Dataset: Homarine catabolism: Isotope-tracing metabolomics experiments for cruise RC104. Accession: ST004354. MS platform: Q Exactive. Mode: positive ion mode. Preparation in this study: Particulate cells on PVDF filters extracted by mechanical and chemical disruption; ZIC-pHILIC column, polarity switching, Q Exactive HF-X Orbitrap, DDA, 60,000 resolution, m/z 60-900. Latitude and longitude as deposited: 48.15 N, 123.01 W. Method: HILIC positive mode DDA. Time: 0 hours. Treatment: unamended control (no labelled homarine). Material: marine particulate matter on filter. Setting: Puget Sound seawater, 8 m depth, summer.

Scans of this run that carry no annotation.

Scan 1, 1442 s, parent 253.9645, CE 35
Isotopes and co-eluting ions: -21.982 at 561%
<pre>
#1 54.9721;53
#2 107.8574;40
#3 212.9382;989
#4 230.9487;999
#5 236.2407;46
#6 248.9466;448
</pre>

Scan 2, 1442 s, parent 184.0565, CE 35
<pre>
#1 80.0532;37
#2 90.9003;36
#3 95.1256;42
#4 100.0246;143
#5 117.0510;497
#6 118.0351;333
#7 118.1278;32
#8 120.0324;69
#9 134.9986;37
#10 135.0616;556
#11 135.9997;49
#12 136.0455;320
#13 136.9963;277
#14 137.9705;33
#15 137.9972;674
#16 138.0430;52
#17 143.0300;312
#18 143.0483;183
#19 150.8887;37
#20 154.0102;53
#21 155.0067;322
#22 156.0077;964
#23 160.0130;48
#24 160.9227;59
#25 161.0132;264
#26 161.0406;999
#27 161.0588;288
#28 175.1272;34
#29 178.0231;121
#30 178.9338;69
#31 179.0236;389
#32 179.0511;341
#33 179.0695;129
</pre>

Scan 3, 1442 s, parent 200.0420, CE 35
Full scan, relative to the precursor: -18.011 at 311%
<pre>
#1 73.0411;39
#2 74.0971;46
#3 95.0498;42
#4 98.9581;42
#5 113.1077;78
#6 132.9661;293
#7 134.0126;162
#8 134.9989;108
#9 135.9918;104
#10 135.9996;376
#11 141.0005;84
#12 150.9764;701
#13 152.9738;110
#14 153.0093;104
#15 153.9726;63
#16 154.0101;507
#17 158.9548;61
#18 159.0155;424
#19 159.0609;50
#20 168.9868;165
#21 169.9876;71
#22 173.9596;53
#23 173.9921;79
#24 176.0254;109
#25 176.9515;53
#26 176.9806;103
#27 176.9887;100
#28 177.0263;999
#29 194.9869;305
#30 195.0369;77
#31 200.0424;59
</pre>

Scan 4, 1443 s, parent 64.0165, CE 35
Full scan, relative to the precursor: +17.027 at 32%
<pre>
#1 57.4012;848
#2 57.7985;726
#3 58.8323;999
#4 62.0104;819
#5 62.1320;748
</pre>

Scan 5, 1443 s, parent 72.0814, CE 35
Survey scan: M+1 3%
<pre>
#1 53.0394;5
#2 55.0550;203
#3 56.0503;6
#4 57.0581;62
#5 72.0815;999
</pre>

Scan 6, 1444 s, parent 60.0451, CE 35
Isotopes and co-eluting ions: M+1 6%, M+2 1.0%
<pre>
#1 60.0451;999
</pre>

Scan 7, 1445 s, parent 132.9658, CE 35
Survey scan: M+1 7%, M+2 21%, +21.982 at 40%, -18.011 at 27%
<pre>
#1 59.0485;261
#2 62.9946;239
#3 72.0814;999
#4 79.0975;294
#5 88.0222;505
</pre>

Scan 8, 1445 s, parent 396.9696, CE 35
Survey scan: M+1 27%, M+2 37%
<pre>
#1 75.0229;346
#2 125.0693;381
#3 177.9708;414
#4 192.9892;953
#5 210.7758;323
#6 210.9994;506
#7 216.0056;456
#8 223.1812;376
#9 234.0166;494
#10 290.8741;363
#11 326.8857;999
#12 370.8983;544
</pre>

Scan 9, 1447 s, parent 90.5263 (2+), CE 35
<pre>
#1 56.3153;25
#2 56.9655;623
#3 58.5054;31
#4 60.0451;63
#5 67.1741;25
#6 67.5106;259
#7 69.2704;22
#8 69.7399;25
#9 70.0659;63
#10 72.0451;30
#11 72.0815;999
#12 72.6152;31
#13 72.6623;31
#14 72.6741;39
#15 73.0849;81
#16 76.5158;285
#17 79.0185;192
#18 79.1379;25
#19 80.1657;24
#20 82.9247;25
#21 84.6673;22
#22 85.5210;54
#23 88.0238;97
#24 110.3033;29
#25 123.6730;32
#26 171.0614;30
</pre>

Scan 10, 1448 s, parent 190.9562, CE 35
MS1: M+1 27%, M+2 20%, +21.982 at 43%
<pre>
#1 50.3118;15
#2 58.4235;15
#3 64.4196;18
#4 69.8461;18
#5 72.8173;20
#6 80.4001;16
#7 123.6250;15
#8 140.9834;16
#9 141.2196;17
#10 144.3070;15
#11 147.7591;20
#12 168.7845;16
#13 179.6873;14
#14 181.9968;15
#15 190.9563;999
</pre>

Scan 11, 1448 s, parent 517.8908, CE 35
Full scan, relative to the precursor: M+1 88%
<pre>
#1 68.0206;482
#2 85.9174;479
#3 91.8951;431
#4 148.9174;520
#5 150.8139;459
#6 211.2447;482
#7 226.9975;564
#8 266.9572;999
#9 369.2896;550
#10 398.3902;579
</pre>

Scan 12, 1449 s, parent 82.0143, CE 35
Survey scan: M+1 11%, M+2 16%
<pre>
#1 56.9655;29
#2 62.0245;38
#3 71.0298;999
#4 77.0090;27
#5 80.0350;222
#6 82.0145;34
</pre>

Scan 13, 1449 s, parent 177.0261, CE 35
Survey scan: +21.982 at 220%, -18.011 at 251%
<pre>
#1 75.9115;31
#2 79.0952;33
#3 79.1047;34
#4 106.0708;41
#5 134.0128;49
#6 135.9918;51
#7 135.9999;96
#8 149.0233;999
#9 154.0106;130
#10 159.0161;96
#11 163.0004;41
#12 177.0261;202
</pre>

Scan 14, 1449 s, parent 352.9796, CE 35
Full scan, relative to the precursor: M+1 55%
<pre>
#1 55.0359;152
#2 55.0486;149
#3 62.0073;161
#4 62.0339;161
#5 65.9499;175
#6 162.9888;168
#7 192.9897;999
#8 211.0004;504
#9 216.0054;588
#10 224.2484;156
#11 234.0157;339
#12 277.9420;258
#13 326.8839;319
</pre>

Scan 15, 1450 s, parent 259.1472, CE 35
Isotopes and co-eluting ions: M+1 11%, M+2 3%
<pre>
#1 56.0214;187
#2 62.0531;178
#3 63.9516;216
#4 69.9596;250
#5 70.0455;284
#6 73.0057;197
#7 73.0305;204
#8 73.0776;192
#9 92.9128;203
#10 99.9490;169
#11 142.9224;230
#12 209.9676;558
#13 212.9762;456
#14 212.9882;569
#15 218.0825;999
#16 230.9434;182
#17 235.9924;422
#18 236.0043;440
</pre>

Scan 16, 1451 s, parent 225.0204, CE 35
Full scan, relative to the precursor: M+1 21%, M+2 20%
<pre>
#1 70.0657;20
#2 96.0813;88
#3 116.9886;58
#4 134.9989;652
#5 153.0094;608
#6 157.9818;23
#7 158.0148;762
#8 175.9919;31
#9 176.0254;999
#10 179.0053;61
#11 181.0310;73
#12 198.9712;21
#13 199.0411;98
#14 202.0209;28
#15 208.1807;47
#16 214.2596;177
</pre>

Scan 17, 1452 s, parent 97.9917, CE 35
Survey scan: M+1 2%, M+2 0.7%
<pre>
#1 56.9655;999
</pre>

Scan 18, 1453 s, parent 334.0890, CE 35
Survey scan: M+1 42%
<pre>
#1 111.8888;35
#2 117.9896;47
#3 123.1153;35
#4 125.1693;49
#5 126.1416;39
#6 158.8284;38
#7 216.9839;54
#8 219.7960;40
#9 220.9657;40
#10 277.7921;44
#11 286.0420;103
#12 288.0574;999
#13 304.0520;55
#14 306.0678;746
#15 329.0843;67
</pre>

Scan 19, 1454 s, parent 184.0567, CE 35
<pre>
#1 100.0246;142
#2 117.0511;587
#3 118.0351;374
#4 120.0146;57
#5 120.0328;95
#6 135.0614;515
#7 135.9997;65
#8 136.0455;401
#9 136.9964;371
#10 137.9972;676
#11 138.0056;86
#12 138.0432;109
#13 143.0300;254
#14 143.0485;182
#15 154.0104;81
#16 155.0066;359
#17 156.0077;892
#18 160.0126;53
#19 161.0132;237
#20 161.0406;999
#21 161.0591;351
#22 178.0230;113
#23 178.9335;58
#24 179.0238;386
#25 179.0511;384
#26 179.0693;94
</pre>

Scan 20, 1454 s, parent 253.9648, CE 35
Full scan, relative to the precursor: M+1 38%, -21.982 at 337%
<pre>
#1 148.0789;48
#2 157.0825;41
#3 157.9473;42
#4 185.8237;41
#5 207.9122;52
#6 212.9382;899
#7 216.1894;42
#8 230.9487;999
#9 248.9465;435
#10 253.9655;57
</pre>

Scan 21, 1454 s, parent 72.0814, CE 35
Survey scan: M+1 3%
<pre>
#1 53.0394;8
#2 55.0550;194
#3 56.0502;6
#4 57.0581;69
#5 72.0814;999
</pre>

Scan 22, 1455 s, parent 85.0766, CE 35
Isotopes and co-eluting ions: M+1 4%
<pre>
#1 58.0659;190
#2 68.0502;131
#3 85.0766;999
</pre>

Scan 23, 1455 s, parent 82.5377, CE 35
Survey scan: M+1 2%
<pre>
#1 62.0246;46
#2 71.0298;999
#3 80.0350;229
</pre>

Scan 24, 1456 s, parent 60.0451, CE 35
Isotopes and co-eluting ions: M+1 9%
<pre>
#1 60.0451;999
</pre>

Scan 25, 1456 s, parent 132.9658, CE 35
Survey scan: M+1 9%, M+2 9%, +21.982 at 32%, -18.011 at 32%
<pre>
#1 53.0413;328
#2 72.0814;999
#3 88.0221;553
#4 89.1076;426
#5 109.9492;441
#6 126.1144;355
#7 132.9660;738
</pre>

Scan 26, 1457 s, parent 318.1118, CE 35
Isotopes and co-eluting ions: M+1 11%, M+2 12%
<pre>
#1 128.0557;28
#2 201.0069;38
#3 219.0173;109
#4 224.9447;44
#5 230.0332;144
#6 248.0437;479
#7 254.0330;246
#8 268.0489;66
#9 270.0640;182
#10 272.0437;166
#11 272.0798;202
#12 286.0590;51
#13 288.0750;169
#14 290.0905;907
#15 292.9230;31
#16 293.0804;29
#17 295.0667;30
#18 295.0961;730
#19 313.1065;999
#20 318.1125;67
</pre>

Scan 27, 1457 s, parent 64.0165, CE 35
<pre>
#1 52.3071;999
#2 55.5651;879
#3 57.7970;916
</pre>

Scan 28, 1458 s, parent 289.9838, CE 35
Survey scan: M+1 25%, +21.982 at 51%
<pre>
#1 51.0651;467
#2 97.8788;460
#3 153.0093;688
#4 158.0148;924
#5 176.0255;999
#6 213.2666;479
#7 256.1429;445
#8 286.7988;554
</pre>

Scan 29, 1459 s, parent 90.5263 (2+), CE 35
<pre>
#1 55.0550;27
#2 56.9656;595
#3 60.0451;97
#4 67.5106;285
#5 70.0659;76
#6 70.1308;23
#7 72.0451;37
#8 72.0815;999
#9 73.0401;33
#10 73.0848;98
#11 73.1455;27
#12 73.1562;24
#13 74.9760;33
#14 76.5158;266
#15 79.0185;230
#16 83.4151;22
#17 88.0238;160
#18 93.8032;34
#19 167.3698;23
</pre>

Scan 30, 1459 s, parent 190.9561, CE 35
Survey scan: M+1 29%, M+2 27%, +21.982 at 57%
<pre>
#1 163.9352;19
#2 172.9465;22
#3 190.9564;999
</pre>

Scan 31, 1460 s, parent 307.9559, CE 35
<pre>
#1 66.9738;82
#2 82.9590;89
#3 99.0078;79
#4 171.8622;80
#5 196.9610;144
#6 214.9360;144
#7 214.9713;999
#8 221.0129;271
#9 237.9532;152
#10 284.2298;103
#11 299.8554;88
</pre>

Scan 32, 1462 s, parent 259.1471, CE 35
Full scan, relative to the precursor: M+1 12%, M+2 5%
<pre>
#1 59.9034;687
#2 60.9486;676
#3 62.0716;549
#4 69.9877;613
#5 70.0318;581
#6 73.0162;699
#7 73.0636;625
#8 112.9626;632
#9 209.9684;999
#10 212.9770;969
#11 212.9890;986
#12 235.9916;959
</pre>

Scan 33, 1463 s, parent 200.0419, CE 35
<pre>
#1 62.9136;52
#2 68.0628;51
#3 81.0406;68
#4 95.0495;68
#5 99.9713;90
#6 114.9554;55
#7 132.9660;293
#8 134.0126;160
#9 134.9637;59
#10 134.9990;54
#11 135.9919;98
#12 135.9998;363
#13 141.0003;118
#14 150.9764;598
#15 152.9739;58
#16 153.0097;87
#17 154.0101;509
#18 158.0270;92
#19 159.0156;377
#20 159.0614;64
#21 168.9872;210
#22 173.9590;90
#23 173.9931;85
#24 176.0258;116
#25 176.9513;121
#26 176.9803;225
#27 176.9891;152
#28 177.0264;999
#29 178.0047;68
#30 187.0868;53
#31 194.9611;58
#32 194.9868;256
#33 200.0425;83
</pre>

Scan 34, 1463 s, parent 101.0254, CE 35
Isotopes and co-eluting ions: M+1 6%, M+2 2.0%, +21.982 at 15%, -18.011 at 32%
<pre>
#1 56.0503;195
#2 57.0454;40
#3 59.0611;999
#4 59.9617;47
#5 60.0451;132
#6 72.0813;35
#7 73.0766;22
#8 78.0099;22
#9 83.0151;24
#10 83.0609;42
#11 84.0451;122
#12 84.0687;43
#13 101.0253;270
</pre>

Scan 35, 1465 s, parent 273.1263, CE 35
<pre>
#1 53.9386;177
#2 55.9802;156
#3 55.9970;163
#4 76.1050;172
#5 87.9747;173
#6 118.0376;179
#7 128.9536;312
#8 138.1676;197
#9 149.0551;179
#10 217.1662;999
#11 217.1793;298
</pre>

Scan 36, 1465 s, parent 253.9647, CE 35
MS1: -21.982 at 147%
<pre>
#1 66.8876;40
#2 119.8996;38
#3 128.9536;112
#4 138.8323;37
#5 148.1352;35
#6 204.0585;37
#7 212.9383;876
#8 218.0452;187
#9 223.1052;49
#10 230.9487;999
#11 248.9469;115
#12 253.9648;71
</pre>

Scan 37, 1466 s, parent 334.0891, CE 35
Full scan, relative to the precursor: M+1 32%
<pre>
#1 62.9589;34
#2 66.9653;48
#3 75.9503;49
#4 113.0906;41
#5 128.9536;70
#6 133.0076;38
#7 158.8467;40
#8 261.7429;39
#9 286.0418;116
#10 287.0664;40
#11 288.0573;999
#12 304.0525;91
#13 306.0681;612
#14 311.0740;63
</pre>

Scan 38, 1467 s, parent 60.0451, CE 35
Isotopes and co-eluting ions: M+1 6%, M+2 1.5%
<pre>
#1 60.0451;999
</pre>

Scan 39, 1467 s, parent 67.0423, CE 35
<pre>
#1 54.4366;753
#2 61.6468;726
#3 62.4074;668
#4 63.5581;714
#5 64.1372;999
#6 67.0424;935
</pre>

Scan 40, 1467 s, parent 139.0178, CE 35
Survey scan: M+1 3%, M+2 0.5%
<pre>
#1 56.9655;957
#2 76.0189;154
#3 83.0921;161
#4 97.9918;619
#5 116.0023;777
#6 134.0125;999
</pre>
